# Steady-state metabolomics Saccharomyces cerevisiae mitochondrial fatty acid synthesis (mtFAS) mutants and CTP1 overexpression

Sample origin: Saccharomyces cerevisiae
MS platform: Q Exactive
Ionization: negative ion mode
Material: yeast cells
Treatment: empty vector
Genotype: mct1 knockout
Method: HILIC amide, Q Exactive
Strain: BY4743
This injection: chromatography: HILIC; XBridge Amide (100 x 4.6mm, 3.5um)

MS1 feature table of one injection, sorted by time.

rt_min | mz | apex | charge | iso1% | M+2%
3.23 | 82.030 | 6.1e6 | - | - | -
3.23 | 82.041 | 6.0e6 | - | - | -
3.24 | 133.052 | 1.1e7 | - | - | -
3.24 | 103.017 | 1.4e6 | - | - | -
3.24 | 136.892 | 3.9e6 | - | - | -
3.24 | 94.981 | 3.0e6 | - | - | -
3.24 | 334.056 | 2.3e6 | - | - | -
3.24 | 135.971 | 2.0e6 | - | - | -
3.24 | 87.009 | 1.0e7 | - | - | -
3.25 | 297.086 | 3.4e6 | - | - | -
3.25 | 178.062 | 2.6e6 | - | - | -
3.26 | 162.067 | 7.4e6 | - | - | -
3.26 | 121.041 | 5.9e6 | - | - | -
3.26 | 82.041 | 5.6e6 | - | - | -
3.26 | 108.057 | 5.4e6 | - | - | -
3.26 | 174.067 | 4.4e6 | - | - | -
3.26 | 191.058 | 3.4e6 | - | - | -
3.26 | 97.041 | 2.9e6 | - | - | -
3.26 | 125.036 | 2.9e6 | - | - | -
3.26 | 117.046 | 2.8e6 | - | - | -
3.26 | 166.062 | 2.6e6 | - | - | -
3.26 | 152.047 | 2.5e6 | - | - | -
3.26 | 149.036 | 2.3e6 | - | - | -
3.26 | 190.062 | 2.2e6 | - | - | -
3.26 | 139.052 | 1.9e6 | - | - | -
3.26 | 219.089 | 1.7e6 | - | - | -
3.26 | 238.073 | 1.7e6 | - | - | -
3.26 | 204.053 | 1.5e6 | - | - | -
3.26 | 258.099 | 1.4e6 | - | - | -
3.28 | 134.895 | 9.7e6 | - | - | -
3.28 | 106.045 | 2.1e6 | - | - | -
3.29 | 552.331 | 8.5e6 | 1 | 34 | -
3.29 | 134.051 | 7.6e6 | - | - | -
3.29 | 82.030 | 6.3e6 | - | - | -
3.29 | 82.041 | 5.8e6 | - | - | -
3.29 | 538.315 | 4.3e6 | 1 | 30 | -
3.29 | 81.046 | 4.2e6 | - | - | -
3.29 | 580.326 | 2.4e6 | 1 | 36 | -
3.29 | 528.286 | 2.3e6 | - | - | -
3.30 | 203.094 | 3.2e6 | - | - | -
3.30 | 165.078 | 3.0e6 | - | - | -
3.30 | 230.105 | 2.8e6 | - | - | -
3.30 | 242.105 | 2.7e6 | - | - | -
3.30 | 147.057 | 2.1e6 | - | - | -
3.30 | 257.078 | 1.8e6 | - | - | -
3.30 | 122.073 | 1.5e6 | - | - | -
3.33 | 81.046 | 4.3e6 | - | - | -
3.33 | 82.041 | 6.2e6 | - | - | -
3.34 | 134.895 | 9.4e6 | - | - | -
3.35 | 146.073 | 9.5e6 | - | - | -
3.35 | 82.030 | 6.5e6 | - | - | -
3.35 | 94.030 | 1.9e6 | - | - | -
3.35 | 110.025 | 1.5e6 | - | - | -
3.35 | 114.020 | 1.5e6 | - | - | -
3.38 | 111.020 | 3.8e6 | - | - | -
3.38 | 150.067 | 9.6e6 | - | - | -
3.39 | 164.047 | 4.2e6 | - | - | -
3.39 | 121.028 | 3.3e6 | - | - | -
3.39 | 97.005 | 1.9e6 | - | - | -
3.39 | 124.015 | 1.7e6 | - | - | -
3.39 | 134.040 | 1.6e6 | - | - | -
3.42 | 82.030 | 5.9e6 | - | - | -
3.42 | 81.046 | 4.2e6 | - | - | -
3.42 | 129.046 | 2.2e6 | - | - | -
3.43 | 82.041 | 5.5e6 | - | - | -
3.43 | 93.046 | 1.6e6 | - | - | -
3.43 | 807.502 | 1.5e6 | - | - | -
3.44 | 121.056 | 1.4e6 | - | - | -
3.45 | 82.030 | 5.8e6 | - | - | -
3.45 | 82.041 | 5.5e6 | - | - | -
3.46 | 110.044 | 1.7e6 | - | - | -
3.48 | 134.047 | 3.4e6 | - | - | -
3.48 | 134.895 | 7.6e6 | - | - | -
3.48 | 87.045 | 5.4e6 | - | - | -
3.48 | 136.892 | 2.5e6 | - | - | -
3.49 | 82.030 | 4.6e6 | - | - | -
3.51 | 131.062 | 2.1e6 | - | - | -
3.51 | 82.041 | 5.2e6 | - | - | -
3.52 | 134.047 | 2.6e6 | - | - | -
3.52 | 82.030 | 7.0e6 | - | - | -
3.52 | 82.041 | 5.5e6 | - | - | -
3.52 | 106.045 | 3.6e6 | - | - | -
3.53 | 121.028 | 4.0e6 | - | - | -
3.53 | 124.015 | 1.9e6 | - | - | -
3.53 | 175.026 | 1.9e6 | - | - | -
3.53 | 90.013 | 1.5e6 | - | - | -
3.53 | 106.005 | 1.4e6 | - | - | -
3.54 | 191.094 | 2.8e6 | - | - | -
3.54 | 176.083 | 2.4e6 | - | - | -
3.54 | 280.131 | 1.8e6 | - | - | -
3.54 | 280.095 | 1.6e6 | - | - | -
3.54 | 213.078 | 2.4e6 | - | - | -
3.54 | 110.073 | 1.6e6 | - | - | -
3.55 | 134.895 | 8.1e6 | - | - | -
3.55 | 192.078 | 1.3e6 | - | - | -
3.56 | 82.030 | 5.6e6 | - | - | -
3.57 | 82.030 | 6.0e6 | - | - | -
3.59 | 151.063 | 1.5e6 | - | - | -
3.59 | 151.099 | 1.5e6 | - | - | -
3.59 | 136.892 | 5.5e6 | - | - | -
3.60 | 82.030 | 4.4e6 | - | - | -
3.61 | 112.986 | 1.3e6 | - | - | -
3.61 | 117.056 | 3.7e6 | - | - | -
3.62 | 151.063 | 2.0e6 | - | - | -
3.62 | 82.030 | 4.9e6 | - | - | -
3.64 | 82.030 | 6.9e6 | - | - | -
3.64 | 99.020 | 3.8e6 | - | - | -
3.64 | 97.005 | 2.2e6 | - | - | -
3.64 | 84.029 | 1.9e6 | - | - | -
3.64 | 82.041 | 5.5e6 | - | - | -
3.64 | 134.047 | 1.8e6 | - | - | -
3.66 | 136.892 | 5.1e6 | - | - | -
3.66 | 82.030 | 5.4e6 | - | - | -
3.66 | 120.061 | 1.3e6 | - | - | -
3.68 | 82.041 | 6.3e6 | - | - | -
3.68 | 81.046 | 3.8e6 | - | - | -
3.68 | 151.063 | 2.0e6 | - | - | -
3.68 | 123.068 | 1.5e6 | - | - | -
3.68 | 135.895 | 1.7e6 | - | - | -
3.70 | 82.030 | 5.4e6 | - | - | -
3.71 | 106.046 | 1.4e6 | - | - | -
3.73 | 305.127 | 1.7e6 | - | - | -
3.73 | 296.126 | 1.7e6 | - | - | -
3.73 | 291.111 | 1.7e6 | - | - | -
3.74 | 134.895 | 9.2e6 | - | - | -
3.74 | 82.041 | 5.3e6 | - | - | -
3.74 | 106.045 | 4.3e6 | - | - | -
3.75 | 136.892 | 1.0e7 | - | - | -
3.75 | 150.056 | 7.6e6 | - | - | -
3.75 | 135.895 | 4.2e6 | - | - | -
3.75 | 166.051 | 2.2e6 | - | - | -
3.77 | 92.029 | 1.4e6 | - | - | -
3.77 | 107.025 | 1.0e7 | - | - | -
3.77 | 82.030 | 6.2e6 | - | - | -
3.77 | 99.020 | 4.0e6 | - | - | -
3.77 | 81.046 | 3.7e6 | - | - | -
3.77 | 121.028 | 3.4e6 | - | - | -
3.77 | 97.005 | 3.4e6 | - | - | -
3.77 | 132.040 | 2.5e6 | - | - | -
3.77 | 122.056 | 1.8e6 | - | - | -
3.77 | 137.047 | 1.4e6 | - | - | -
3.79 | 82.041 | 4.7e6 | - | - | -
3.81 | 82.030 | 5.9e6 | - | - | -
3.81 | 106.038 | 4.1e6 | - | - | -
3.83 | 106.038 | 4.8e6 | - | - | -
3.84 | 136.892 | 8.8e6 | - | - | -
3.84 | 82.041 | 4.5e6 | - | - | -
3.84 | 135.895 | 2.7e6 | - | - | -
3.86 | 168.067 | 9.4e6 | - | - | -
3.86 | 192.034 | 6.9e6 | - | - | -
3.86 | 82.041 | 5.6e6 | - | - | -
3.86 | 264.054 | 2.6e6 | - | - | -
3.89 | 106.045 | 3.5e6 | - | - | -
3.90 | 144.044 | 3.2e6 | - | - | -
3.90 | 141.021 | 3.1e6 | - | - | -
3.90 | 186.042 | 2.3e6 | - | - | -
3.90 | 124.015 | 2.1e6 | - | - | -
3.90 | 145.016 | 1.9e6 | - | - | -
3.91 | 136.041 | 4.0e6 | - | - | -
3.93 | 124.015 | 3.1e6 | - | - | -
3.93 | 145.016 | 2.1e6 | - | - | -
3.93 | 133.016 | 1.8e6 | - | - | -
3.93 | 142.016 | 1.5e6 | - | - | -
3.93 | 183.042 | 1.4e6 | - | - | -
3.93 | 101.000 | 1.3e6 | - | - | -
3.94 | 136.892 | 8.2e6 | - | - | -
3.95 | 141.021 | 2.8e6 | - | - | -
3.95 | 82.041 | 5.0e6 | - | - | -
3.96 | 136.892 | 7.2e6 | - | - | -
3.96 | 135.895 | 3.0e6 | - | - | -
3.97 | 151.063 | 1.7e6 | - | - | -
3.97 | 82.041 | 5.7e6 | - | - | -
3.97 | 82.030 | 5.3e6 | - | - | -
3.97 | 81.046 | 3.3e6 | - | - | -
3.98 | 106.038 | 6.6e6 | - | - | -
3.98 | 131.041 | 3.1e6 | - | - | -
3.98 | 106.046 | 2.1e6 | - | - | -
3.98 | 129.034 | 1.7e6 | - | - | -
3.99 | 192.034 | 7.8e6 | - | - | -
3.99 | 213.017 | 2.2e6 | - | - | -
3.99 | 121.028 | 3.6e6 | - | - | -
4.00 | 137.047 | 1.7e6 | - | - | -
4.01 | 82.030 | 4.9e6 | - | - | -
4.03 | 151.063 | 1.8e6 | - | - | -
4.05 | 82.041 | 6.0e6 | - | - | -
4.05 | 140.002 | 1.9e6 | - | - | -
4.05 | 118.045 | 1.5e6 | - | - | -
4.07 | 82.041 | 4.4e6 | - | - | -
4.08 | 92.928 | 3.3e6 | - | - | -
4.08 | 108.902 | 2.0e6 | - | - | -
4.08 | 153.869 | 2.7e6 | - | - | -
4.09 | 264.054 | 6.6e6 | 1 | 8 | -
4.09 | 82.041 | 5.4e6 | - | - | -
4.09 | 290.080 | 1.7e6 | - | - | -
4.09 | 94.005 | 1.7e6 | - | - | -
4.09 | 193.073 | 1.6e6 | - | - | -
4.09 | 197.808 | 1.4e6 | - | - | -
4.10 | 82.030 | 4.7e6 | - | - | -
4.10 | 121.028 | 2.8e6 | - | - | -
4.10 | 97.005 | 1.9e6 | - | - | -
4.11 | 135.895 | 4.1e6 | - | - | -
4.11 | 135.971 | 2.3e6 | - | - | -
4.11 | 132.900 | 2.0e6 | - | - | -
4.11 | 137.892 | 1.6e6 | - | - | -
4.12 | 94.925 | 2.8e6 | - | - | -
4.13 | 141.021 | 2.6e6 | - | - | -
4.15 | 121.028 | 3.6e6 | - | - | -
4.15 | 151.063 | 2.0e6 | - | - | -
4.15 | 144.044 | 2.8e6 | - | - | -
4.15 | 118.005 | 2.2e6 | - | - | -
4.17 | 264.054 | 5.3e6 | 1 | 11 | -
4.17 | 92.928 | 3.6e6 | - | - | -
4.17 | 350.101 | 3.3e6 | - | - | -
4.17 | 731.028 | 2.9e6 | - | - | -
4.17 | 411.108 | 2.6e6 | - | - | -
4.17 | 344.111 | 2.2e6 | 1 | 35 | -
4.17 | 197.022 | 1.7e6 | - | - | -
4.19 | 82.041 | 4.7e6 | - | - | -
4.20 | 106.045 | 3.6e6 | - | - | -
4.20 | 106.038 | 2.7e6 | - | - | -
4.20 | 151.063 | 1.7e6 | - | - | -
4.21 | 197.808 | 1.5e6 | - | - | -
4.22 | 110.899 | 1.6e6 | - | - | -
4.22 | 192.034 | 1.0e7 | - | - | -
4.22 | 136.892 | 9.8e6 | - | - | -
4.22 | 114.056 | 5.5e6 | - | - | -
4.22 | 350.101 | 4.3e6 | - | - | -
4.22 | 135.895 | 3.9e6 | - | - | -
4.22 | 108.902 | 2.0e6 | - | - | -
4.22 | 197.072 | 1.9e6 | - | - | -
4.22 | 132.900 | 1.7e6 | - | - | -
4.22 | 318.065 | 1.6e6 | - | - | -
4.22 | 132.868 | 1.4e6 | - | - | -
4.23 | 82.030 | 2.2e6 | - | - | -
4.23 | 726.428 | 1.5e6 | - | - | -
4.26 | 82.030 | 4.2e6 | - | - | -
4.26 | 117.021 | 3.4e6 | - | - | -
4.26 | 121.028 | 2.9e6 | - | - | -
4.26 | 97.005 | 2.1e6 | - | - | -
4.26 | 119.049 | 1.8e6 | - | - | -
4.26 | 140.002 | 1.7e6 | - | - | -
4.26 | 130.029 | 1.7e6 | - | - | -
4.26 | 129.034 | 1.6e6 | - | - | -
4.26 | 168.067 | 5.5e6 | - | - | -
4.26 | 150.056 | 5.3e6 | - | - | -
4.26 | 264.055 | 4.7e6 | - | - | -
4.26 | 197.072 | 2.7e6 | - | - | -
4.26 | 352.098 | 1.9e6 | - | - | -
4.26 | 243.135 | 1.3e6 | - | - | -
4.27 | 82.041 | 4.8e6 | - | - | -
4.28 | 201.089 | 3.5e6 | - | - | -
4.28 | 725.425 | 3.4e6 | - | - | -
4.28 | 411.107 | 2.7e6 | - | - | -
4.28 | 197.808 | 1.9e6 | - | - | -
4.28 | 195.811 | 1.4e6 | - | - | -
4.29 | 102.010 | 1.9e6 | - | - | -
4.30 | 268.095 | 1.6e6 | - | - | -
4.31 | 108.021 | 4.6e6 | - | - | -
4.31 | 131.041 | 4.0e6 | - | - | -
4.31 | 107.038 | 3.9e6 | - | - | -
4.31 | 144.044 | 3.3e6 | - | - | -
4.31 | 121.028 | 3.1e6 | - | - | -
4.31 | 141.021 | 2.8e6 | - | - | -
4.31 | 145.016 | 1.7e6 | - | - | -
4.32 | 82.030 | 3.8e6 | - | - | -
4.32 | 118.005 | 1.9e6 | - | - | -
4.32 | 106.046 | 1.7e6 | - | - | -
4.34 | 114.056 | 8.9e6 | - | - | -
4.34 | 168.067 | 4.2e6 | - | - | -
4.34 | 135.895 | 4.2e6 | - | - | -
4.35 | 82.041 | 5.3e6 | - | - | -
4.35 | 82.030 | 3.9e6 | - | - | -
4.35 | 132.040 | 3.1e6 | - | - | -
4.35 | 119.045 | 2.1e6 | - | - | -
4.35 | 173.066 | 1.8e6 | - | - | -
4.35 | 120.061 | 1.5e6 | - | - | -
4.35 | 199.082 | 1.5e6 | - | - | -
4.35 | 103.031 | 1.5e6 | - | - | -
4.37 | 82.041 | 4.6e6 | - | - | -
4.38 | 350.101 | 4.8e6 | - | - | -
4.39 | 135.895 | 4.8e6 | - | - | -
4.39 | 92.928 | 3.4e6 | - | - | -
4.39 | 168.067 | 2.6e6 | - | - | -
4.39 | 132.900 | 2.4e6 | - | - | -
4.39 | 135.971 | 2.0e6 | - | - | -
4.40 | 114.056 | 1.0e7 | - | - | -
4.40 | 82.041 | 4.6e6 | - | - | -
4.41 | 82.030 | 3.6e6 | - | - | -
4.41 | 108.021 | 4.0e6 | - | - | -
4.41 | 121.028 | 2.7e6 | - | - | -
4.41 | 141.021 | 2.7e6 | - | - | -
4.41 | 140.002 | 1.8e6 | - | - | -
4.41 | 124.015 | 1.5e6 | - | - | -
4.43 | 82.041 | 6.4e6 | - | - | -
4.43 | 107.038 | 3.6e6 | - | - | -
4.43 | 108.040 | 3.5e6 | - | - | -
4.44 | 130.046 | 3.4e6 | - | - | -
4.44 | 506.325 | 4.5e6 | - | - | -
4.45 | 151.063 | 2.5e6 | - | - | -
4.45 | 236.094 | 1.6e6 | - | - | -
4.45 | 232.084 | 1.8e6 | - | - | -
4.45 | 197.808 | 1.7e6 | - | - | -
4.45 | 279.111 | 1.6e6 | - | - | -
4.46 | 92.928 | 3.2e6 | - | - | -
4.46 | 153.869 | 2.7e6 | - | - | -
4.46 | 731.028 | 2.6e6 | 1 | 34 | 41
4.46 | 94.925 | 2.3e6 | - | - | -
4.46 | 344.112 | 3.2e6 | 1 | 32 | 35
4.47 | 114.056 | 7.0e6 | - | - | -
4.47 | 135.895 | 3.0e6 | - | - | -
4.47 | 150.056 | 2.0e6 | - | - | -
4.47 | 108.902 | 1.9e6 | - | - | -
4.47 | 136.892 | 8.9e6 | - | - | -
4.47 | 132.868 | 2.0e6 | - | - | -
4.50 | 731.028 | 1.7e6 | - | - | -
4.51 | 82.030 | 4.3e6 | - | - | -
4.51 | 131.041 | 3.4e6 | - | - | -
4.51 | 172.071 | 2.6e6 | - | - | -
4.51 | 129.034 | 1.6e6 | - | - | -
4.51 | 263.105 | 1.5e6 | - | - | -
4.52 | 108.040 | 2.9e6 | - | - | -
4.52 | 121.028 | 2.5e6 | - | - | -
4.52 | 290.116 | 1.4e6 | - | - | -
4.52 | 115.030 | 5.2e6 | - | - | -
4.52 | 122.056 | 1.9e6 | - | - | -
4.52 | 187.082 | 1.7e6 | - | - | -
4.52 | 134.056 | 1.6e6 | - | - | -
4.52 | 90.013 | 1.6e6 | - | - | -
4.53 | 559.318 | 1.5e6 | - | - | -
4.54 | 183.068 | 9.9e6 | - | - | -
4.54 | 173.083 | 9.7e6 | - | - | -
4.54 | 156.057 | 9.1e6 | 1 | 12 | 34
4.54 | 185.083 | 8.1e6 | 1 | 16 | -
4.54 | 96.057 | 8.1e6 | - | - | -
4.54 | 169.052 | 7.8e6 | - | - | -
4.54 | 142.041 | 7.2e6 | 1 | 9 | -
4.54 | 212.094 | 7.2e6 | - | - | -
4.54 | 82.041 | 6.3e6 | - | - | -
4.54 | 110.036 | 5.6e6 | - | - | -
4.54 | 158.073 | 4.8e6 | - | - | -
4.54 | 190.074 | 4.5e6 | - | - | -
4.54 | 107.038 | 4.2e6 | - | - | -
4.54 | 229.084 | 3.7e6 | - | - | -
4.54 | 170.073 | 2.8e6 | - | - | -
4.54 | 222.078 | 2.8e6 | - | - | -
4.54 | 240.100 | 2.7e6 | - | - | -
4.54 | 94.041 | 2.6e6 | - | - | -
4.54 | 249.089 | 2.5e6 | - | - | -
4.54 | 79.030 | 2.4e6 | - | - | -
4.54 | 208.063 | 2.2e6 | - | - | -
4.54 | 129.046 | 2.1e6 | - | - | -
4.54 | 121.056 | 1.9e6 | - | - | -
4.54 | 137.047 | 1.7e6 | - | - | -
4.54 | 154.041 | 1.6e6 | - | - | -
4.54 | 91.033 | 1.6e6 | - | - | -
4.54 | 140.047 | 1.4e6 | - | - | -
4.55 | 185.071 | 2.4e6 | - | - | -
4.55 | 235.074 | 2.0e6 | - | - | -
4.55 | 149.055 | 1.4e6 | - | - | -
4.55 | 135.895 | 4.9e6 | - | - | -
4.56 | 344.112 | 6.3e6 | 1 | 28 | -
4.56 | 281.089 | 4.8e6 | - | - | -
4.56 | 350.101 | 3.1e6 | - | - | -
4.56 | 409.092 | 1.8e6 | - | - | -
4.57 | 82.041 | 5.0e6 | - | - | -
4.57 | 104.026 | 3.6e6 | - | - | -
4.58 | 270.111 | 1.4e6 | - | - | -
4.59 | 106.038 | 3.9e6 | - | - | -
4.59 | 144.044 | 3.1e6 | - | - | -
4.59 | 140.002 | 1.8e6 | - | - | -
4.59 | 103.031 | 1.7e6 | - | - | -
4.59 | 130.029 | 1.4e6 | - | - | -
4.59 | 82.041 | 5.3e6 | - | - | -
4.59 | 141.021 | 3.0e6 | - | - | -
4.59 | 77.014 | 1.7e6 | - | - | -
4.59 | 106.047 | 1.5e6 | - | - | -
4.59 | 120.061 | 1.5e6 | - | - | -
4.59 | 120.044 | 1.4e6 | - | - | -
4.59 | 156.032 | 1.4e6 | - | - | -
4.60 | 209.058 | 1.6e6 | - | - | -
4.62 | 464.278 | 3.2e6 | - | - | -
4.62 | 226.085 | 2.4e6 | - | - | -
4.64 | 320.081 | 2.1e6 | - | - | -
4.65 | 82.041 | 4.4e6 | - | - | -
4.65 | 82.030 | 3.9e6 | - | - | -
4.65 | 106.045 | 3.6e6 | - | - | -
4.66 | 197.808 | 3.0e6 | - | - | -
4.67 | 82.041 | 3.3e6 | - | - | -
4.69 | 82.030 | 3.2e6 | - | - | -
4.69 | 106.046 | 1.5e6 | - | - | -
4.70 | 153.869 | 3.4e6 | - | - | -
4.70 | 134.047 | 1.9e6 | - | - | -
4.71 | 194.029 | 3.7e6 | - | - | -
4.71 | 115.060 | 1.9e6 | - | - | -
4.71 | 195.114 | 1.5e6 | - | - | -
4.71 | 137.987 | 1.4e6 | - | - | -
4.72 | 135.895 | 7.1e6 | 1 | 10 | 31
4.72 | 318.065 | 5.6e6 | - | - | -
4.72 | 320.081 | 5.3e6 | - | - | -
4.72 | 228.034 | 3.8e6 | - | - | -
